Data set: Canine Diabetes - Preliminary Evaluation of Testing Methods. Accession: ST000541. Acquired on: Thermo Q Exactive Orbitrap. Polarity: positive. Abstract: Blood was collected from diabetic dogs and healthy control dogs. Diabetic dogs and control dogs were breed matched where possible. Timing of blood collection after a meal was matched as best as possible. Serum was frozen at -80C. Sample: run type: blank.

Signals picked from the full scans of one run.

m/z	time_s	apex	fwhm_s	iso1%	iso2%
79.018	591	2.0e5	1	-	-
90.507	592	3.5e5	3	-	-
83.517	592	2.3e5	3	-	-
153.127	592	8.3e4	3	-	-
73.532	592	1.6e5	1	-	-
171.138	592	1.3e5	3	-	-
327.216	592	2.5e5	2	-	-
212.604	592	6.7e4	2	-	-
367.208	592	8.4e4	2	-	-
90.507	593	3.2e5	1	-	-
95.044	593	2.4e5	2	-	-
79.018	593	2.3e5	2	-	-
73.532	593	1.6e5	1	-	-
82.537	593	3.7e5	4	-	-
82.019	593	1.4e5	4	-	-
102.141	594	9.4e4	3	-	-
141.127	594	1.3e5	7	-	-
73.532	594	1.3e5	1	-	-
101.925	594	9.6e4	1	-	-
425.310	594	6.9e4	5	-	-
95.044	595	2.7e5	2	-	-
442.337	595	2.2e5	5	27	-
90.507	595	3.4e5	2	-	-
82.537	595	3.4e5	3	-	-
90.550	595	6.6e4	4	-	-
89.008	595	1.0e5	1	-	-
447.292	595	9.4e4	5	-	-
223.169	595	3.9e5	4	18	-
83.517	595	2.2e5	1	-	-
88.509	595	1.1e5	6	-	-
367.208	595	1.0e5	2	15	-
327.216	596	2.7e5	2	20	-
205.158	596	1.2e5	3	-	-
200.164	596	2.4e5	12	-	-
79.018	596	2.1e5	1	-	-
263.161	596	1.5e5	4	21	-
82.518	597	8.0e4	16	-	-
77.999	597	1.5e5	9	-	-
95.044	597	2.7e5	1	-	-
109.042	597	2.6e5	129	-	-
73.532	598	1.7e5	3	-	-
152.016	598	8.4e4	6	-	-
90.507	598	3.8e5	3	-	-
83.517	598	2.5e5	8	-	-
222.146	598	2.9e5	12	-	-
98.014	598	3.0e5	43	-	-
151.111	599	1.4e5	25	-	-
191.104	599	1.4e5	22	-	-
158.190	599	9.2e4	3	-	-
102.006	600	3.2e5	11	-	-
79.018	600	2.1e5	4	-	-
89.008	600	1.3e5	4	-	-
82.537	600	3.0e5	1	-	-
77.999	600	1.3e5	6	-	-
90.507	600	3.7e5	2	-	-
212.164	600	8.2e4	2	-	-
230.174	601	1.5e5	2	-	-
197.153	601	6.9e4	14	-	-
89.008	601	1.2e5	1	-	-
145.064	601	7.3e4	14	-	-
79.018	601	2.1e5	1	-	-
237.146	601	7.3e4	9	-	-
119.085	601	7.0e4	5	-	-
90.550	601	6.9e4	2	-	-
82.537	601	3.3e5	1	-	-
94.546	601	2.5e5	248	-	-
99.014	601	2.4e5	24	-	-
377.185	601	1.9e5	2	29	-
91.504	601	1.7e5	6	-	-
169.122	601	1.6e5	29	-	-
157.122	601	1.4e5	6	-	-
79.018	602	2.0e5	1	-	-
102.061	602	3.3e5	44	-	-
102.141	602	1.1e5	2	-	-
238.177	602	1.0e5	2	-	-
216.195	602	1.6e5	2	8	-
73.532	602	1.6e5	4	-	-
88.509	602	1.1e5	1	-	-
263.161	602	3.0e5	3	-	-
223.169	602	2.5e5	3	14	-
101.925	602	1.2e5	1	-	-
102.007	603	3.1e5	2	-	-
82.537	603	3.0e5	1	-	-
101.928	603	7.9e4	2	-	-
349.257	603	1.7e5	2	21	-
214.619	603	1.3e5	2	20	-
89.008	603	1.3e5	6	-	-
73.532	604	1.4e5	4	-	-
90.507	604	3.8e5	2	-	-
109.042	604	2.7e5	4	-	-
296.970	604	8.9e4	162	-	-
90.550	604	6.9e4	2	-	-
174.999	605	7.5e4	3	-	-
95.044	605	3.2e5	9	-	-
83.517	605	2.5e5	2	-	-
91.504	605	1.7e5	7	-	-
193.973	606	1.9e5	243	-	-
82.537	606	3.2e5	3	-	-
92.522	607	4.0e5	26	-	-
79.018	607	2.1e5	5	-	-
73.532	607	1.6e5	1	-	-
77.998	607	1.3e5	3	-	-
225.111	607	1.0e5	2	-	-
83.517	607	2.1e5	1	-	-
90.009	609	9.9e4	6	-	-
183.138	609	9.7e4	12	-	-
77.998	609	1.2e5	2	-	-
102.141	609	1.1e5	4	-	-
118.046	609	8.2e4	43	-	-
90.507	609	4.5e5	6	-	-
73.532	610	1.9e5	4	-	-
213.146	610	4.9e5	2	12	-
191.164	610	3.3e5	2	12	-
82.518	610	8.0e4	6	-	-
82.537	610	3.5e5	3	-	-
91.504	610	1.8e5	2	-	-
143.106	610	1.5e5	13	-	-
101.927	611	9.9e4	3	-	-
102.143	611	7.8e4	1	-	-
82.537	611	3.2e5	3	-	-
109.042	611	2.6e5	15	-	-
141.127	611	1.1e5	5	-	-
102.007	611	3.2e5	7	-	-
91.504	611	1.8e5	2	-	-
88.509	611	1.3e5	12	-	-
112.028	611	7.3e4	3	-	-
79.018	611	2.1e5	4	-	-
77.998	611	1.3e5	2	-	-
73.532	612	1.3e5	1	-	-
77.998	612	1.1e5	2	-	-
90.507	613	4.4e5	2	-	-
83.517	613	2.1e5	3	-	-
90.503	613	8.7e4	2	-	-
88.076	613	2.6e5	20	-	-
79.018	614	2.0e5	2	-	-
214.619	614	1.1e5	2	-	-
119.025	614	7.3e4	10	-	-
349.257	614	1.7e5	2	30	-
90.548	614	8.0e4	50	-	-
73.532	614	1.6e5	1	-	-
83.517	615	2.5e5	1	-	-
90.507	615	4.5e5	2	-	-
102.006	616	3.0e5	6	-	-
77.998	616	1.3e5	3	-	-
130.533	616	7.4e4	27	-	-
180.044	616	6.7e4	42	-	-
88.509	616	9.3e4	3	-	-
82.537	616	3.5e5	3	-	-
73.532	616	1.4e5	2	-	-
95.044	617	2.9e5	6	-	-
89.008	617	1.5e5	6	-	-
82.537	617	3.1e5	1	-	-
79.018	617	2.1e5	4	-	-
77.998	618	1.3e5	2	-	-
90.504	618	8.2e4	1	-	-
102.007	619	3.3e5	7	-	-
83.517	619	2.2e5	6	-	-
73.532	619	1.5e5	2	-	-
91.504	619	2.2e5	10	-	-
77.999	619	1.3e5	2	-	-
500.378	619	2.2e5	5	-	-
82.537	620	3.2e5	2	-	-
88.509	620	9.4e4	6	-	-
234.146	620	7.5e4	2	-	-
95.044	620	2.8e5	4	-	-
227.127	620	1.4e5	2	-	-
102.141	620	1.3e5	3	-	-
505.334	620	7.8e4	5	-	-
501.382	620	7.1e4	4	-	-
79.018	620	2.0e5	2	-	-
171.138	620	1.2e5	5	-	-
123.545	620	7.5e4	13	-	-
89.008	621	1.5e5	2	-	-
101.925	621	1.2e5	4	-	-
109.042	621	2.3e5	22	-	-
483.352	621	6.8e4	4	-	-
82.537	622	3.2e5	2	-	-
88.076	622	2.7e5	34	-	-
77.998	622	1.3e5	3	-	-
95.044	623	2.6e5	1	-	-
242.632	623	8.5e4	2	16	-
291.216	623	2.4e5	4	16	-
387.273	623	1.9e5	2	29	-
79.018	623	1.9e5	2	-	-
427.266	623	1.9e5	2	31	-
84.064	623	3.0e5	145	-	-
99.014	623	1.8e5	2	-	-
82.019	623	1.3e5	2	-	-
92.522	623	3.5e5	9	-	-
313.198	623	1.9e5	4	20	-
95.044	624	3.0e5	1	-	-
79.018	624	1.9e5	1	-	-
88.509	624	1.1e5	3	-	-
90.504	624	8.1e4	1	-	-
308.242	624	1.5e5	4	-	-
90.507	624	4.8e5	3	-	-
77.999	625	1.1e5	24	-	-
89.008	625	1.5e5	5	-	-
73.532	625	1.5e5	2	-	-
102.006	625	3.1e5	4	-	-
